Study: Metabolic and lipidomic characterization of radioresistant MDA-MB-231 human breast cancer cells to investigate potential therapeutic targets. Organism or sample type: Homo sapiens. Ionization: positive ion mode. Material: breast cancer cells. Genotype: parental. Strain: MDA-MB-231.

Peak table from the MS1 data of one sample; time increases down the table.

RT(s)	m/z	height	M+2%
65	798.3	1.9e4	-
65	782.2	1.8e4	-
65	943.9	1.8e4	-
65	591.2	1.6e4	-
65	836.4	1.6e4	-
65	759.5	2.8e4	-
65	817.9	2.7e4	-
65	623.1	1.9e4	-
65	897.0	1.9e4	-
65	627.8	1.9e4	-
65	782.5	3.1e4	-
65	794.6	2.3e4	-
65	1034.7	1.9e4	-
65	762.9	1.8e4	-
65	577.4	1.7e4	-
65	1059.0	2.5e4	-
65	747.0	1.9e4	-
65	828.6	1.7e4	-
65	631.0	1.6e4	-
65	690.5	1.6e4	-
65	820.6	2.5e4	-
65	808.6	2.4e4	-
65	792.5	1.9e4	-
65	833.1	1.9e4	-
65	1058.3	1.8e4	-
65	776.2	1.8e4	-
65	795.9	1.7e4	-
65	850.5	1.7e4	-
66	833.0	2.8e4	-
66	585.1	2.5e4	-
66	794.4	2.1e4	-
66	793.4	1.8e4	-
66	775.0	1.7e4	-
66	680.2	1.6e4	-
66	508.7	2.4e4	-
66	735.5	1.6e4	-
66	719.5	1.6e4	-
66	817.2	3.0e4	-
66	1168.7	1.7e4	-
66	616.9	1.7e4	-
66	823.3	2.4e4	-
66	1035.6	2.0e4	-
66	1087.7	1.6e4	-
66	810.5	2.8e4	-
66	824.9	2.2e4	-
66	606.8	2.0e4	-
66	640.0	1.7e4	-
66	1170.6	1.6e4	-
66	563.2	2.9e4	-
66	814.6	2.5e4	-
66	626.8	2.4e4	-
66	591.9	1.8e4	-
66	578.0	1.7e4	-
66	578.2	2.7e4	-
66	613.0	2.4e4	-
66	624.7	2.0e4	-
66	773.7	1.7e4	-
66	591.1	1.7e4	-
66	896.3	1.6e4	-
66	747.4	2.3e4	-
66	826.0	1.8e4	-
67	684.1	2.0e4	-
67	815.8	1.8e4	-
67	797.3	1.8e4	-
67	836.4	1.7e4	-
67	687.2	1.6e4	-
67	706.4	2.6e4	-
67	836.4	1.9e4	-
67	1155.8	1.6e4	-
67	790.0	2.1e4	-
67	752.4	1.7e4	-
67	777.5	1.6e4	-
67	607.2	2.7e4	-
67	615.0	2.6e4	-
67	720.2	2.5e4	-
67	758.0	2.4e4	-
67	768.5	2.4e4	-
67	850.4	1.9e4	-
67	1026.4	1.9e4	-
67	986.5	1.7e4	-
67	806.4	1.7e4	-
67	719.7	1.7e4	-
67	778.4	1.6e4	-
67	1068.9	1.6e4	-
67	532.1	2.9e4	-
67	592.4	2.4e4	-
67	825.9	2.0e4	-
67	1062.3	1.8e4	-
67	615.3	1.8e4	-
67	640.3	1.6e4	-
67	627.6	1.6e4	-
67	895.6	2.1e4	-
67	832.5	2.1e4	-
67	792.4	2.1e4	-
67	833.5	2.1e4	-
67	607.4	2.0e4	-
67	774.4	1.8e4	-
67	1072.0	1.6e4	-
67	822.1	1.7e4	-
67	785.6	2.2e4	-
67	824.4	1.9e4	-
67	797.4	1.8e4	-
67	691.2	1.6e4	-
68	609.2	3.0e4	-
68	805.0	2.8e4	-
68	825.4	1.7e4	-
68	625.0	2.1e4	-
68	770.4	2.0e4	-
68	686.0	1.7e4	-
68	1034.6	1.6e4	-
68	833.9	2.3e4	-
68	704.5	2.0e4	-
68	796.6	2.0e4	-
68	806.4	1.9e4	-
68	986.0	1.7e4	-
68	596.1	2.3e4	-
68	1036.4	2.1e4	-
68	626.4	2.0e4	-
68	798.5	2.0e4	-
68	607.3	1.9e4	-
68	707.6	1.8e4	-
68	580.7	1.7e4	-
68	686.1	1.7e4	-
68	784.1	1.7e4	-
68	776.7	1.6e4	-
68	774.4	2.1e4	-
68	774.9	2.0e4	-
68	625.9	1.9e4	-
68	1072.5	1.7e4	-
68	641.4	1.7e4	-
68	836.1	1.9e4	-
68	617.0	1.8e4	-
68	782.3	1.8e4	-
68	813.5	1.7e4	-
68	1042.8	1.6e4	-
68	747.5	2.2e4	-
68	780.6	1.8e4	-
68	730.5	1.7e4	-
68	1033.6	1.6e4	-
69	593.0	3.1e4	-
69	576.6	2.3e4	-
69	606.8	2.3e4	-
69	784.1	2.2e4	-
69	646.7	1.7e4	-
69	959.8	1.7e4	-
69	784.6	2.9e4	-
69	612.9	2.3e4	-
69	685.3	1.9e4	-
69	808.4	2.5e4	-
69	1008.8	2.2e4	-
69	985.4	2.2e4	-
69	703.8	1.8e4	-
69	834.4	1.8e4	-
69	773.1	1.8e4	-
69	768.8	1.8e4	-
69	813.1	1.6e4	-
69	843.3	1.6e4	-
69	896.0	2.0e4	-
69	1044.8	1.7e4	-
69	823.8	1.7e4	-
69	613.3	1.6e4	-
69	785.6	2.3e4	-
69	508.6	2.2e4	-
69	769.2	1.9e4	-
69	1043.2	1.7e4	-
69	816.6	3.0e4	-
69	816.2	2.1e4	-
69	986.0	2.0e4	-
69	831.1	1.8e4	-
69	789.2	3.1e4	-
69	721.5	2.1e4	-
69	614.0	2.1e4	-
69	1168.4	2.0e4	-
69	687.2	1.7e4	-
69	608.6	3.1e4	-
69	592.3	3.0e4	-
69	594.2	2.6e4	-
69	625.1	2.5e4	-
69	775.4	2.3e4	-
69	744.5	1.9e4	-
69	705.6	1.7e4	-
69	1015.3	1.6e4	-
69	985.0	1.6e4	-
69	811.5	1.6e4	-
69	850.5	1.6e4	-
69	1041.9	1.6e4	-
70	718.4	2.5e4	-
70	895.5	2.5e4	-
70	719.6	2.0e4	-
70	641.2	1.9e4	-
70	833.0	2.8e4	-
70	721.5	2.6e4	-
70	1035.9	1.9e4	-
70	627.6	1.6e4	-
70	563.2	2.8e4	-
70	783.7	2.3e4	-
70	834.6	2.0e4	-
70	685.1	1.9e4	-
70	704.3	1.8e4	-
70	591.6	1.6e4	-
